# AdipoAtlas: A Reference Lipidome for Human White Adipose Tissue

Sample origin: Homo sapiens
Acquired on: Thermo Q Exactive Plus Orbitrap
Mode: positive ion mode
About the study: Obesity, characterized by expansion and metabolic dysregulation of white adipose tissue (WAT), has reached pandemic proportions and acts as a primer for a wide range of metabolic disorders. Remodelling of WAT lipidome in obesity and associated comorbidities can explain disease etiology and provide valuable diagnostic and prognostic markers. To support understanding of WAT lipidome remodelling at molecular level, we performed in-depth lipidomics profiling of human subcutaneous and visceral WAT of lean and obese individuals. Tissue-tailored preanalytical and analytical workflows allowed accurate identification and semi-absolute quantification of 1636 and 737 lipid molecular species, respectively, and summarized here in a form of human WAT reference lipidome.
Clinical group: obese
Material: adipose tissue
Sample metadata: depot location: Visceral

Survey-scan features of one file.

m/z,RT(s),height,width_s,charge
180.124,163,1.2e6,9,-
194.140,163,1.2e6,9,-
169.108,163,1.2e6,9,-
339.187,163,1.0e6,4,-
155.129,163,1.0e6,9,-
279.155,163,9.9e5,4,-
158.092,163,9.7e5,9,-
158.154,163,9.6e5,9,-
219.135,163,9.1e5,2,-
302.305,163,8.8e5,4,1
164.093,163,8.7e5,4,-
191.129,163,7.3e5,3,-
208.119,163,7.2e5,9,-
218.140,163,7.0e5,8,-
181.145,163,6.5e5,9,-
169.145,163,6.4e5,9,-
183.124,163,6.3e5,9,-
336.568,163,6.3e5,8,3
164.118,163,6.1e5,10,-
220.156,163,6.1e5,2,-
156.113,163,6.0e5,8,-
168.113,163,5.8e5,8,-
245.151,163,5.4e5,9,-
336.253,163,5.4e5,4,-
208.156,163,5.3e5,9,-
193.145,163,5.3e5,2,-
154.134,163,5.2e5,8,-
195.124,163,5.0e5,2,-
430.961,163,5.0e5,4,3
254.175,163,4.9e5,4,-
692.406,163,2.7e6,3,-
181.028,163,1.9e6,3,-
300.290,163,1.7e6,8,1
697.362,163,1.7e6,3,1
613.341,163,1.7e6,3,-
270.279,163,1.6e6,5,-
286.274,163,1.3e6,7,1
609.389,163,9.9e5,3,-
209.103,163,9.2e5,5,-
609.401,163,8.9e5,8,1
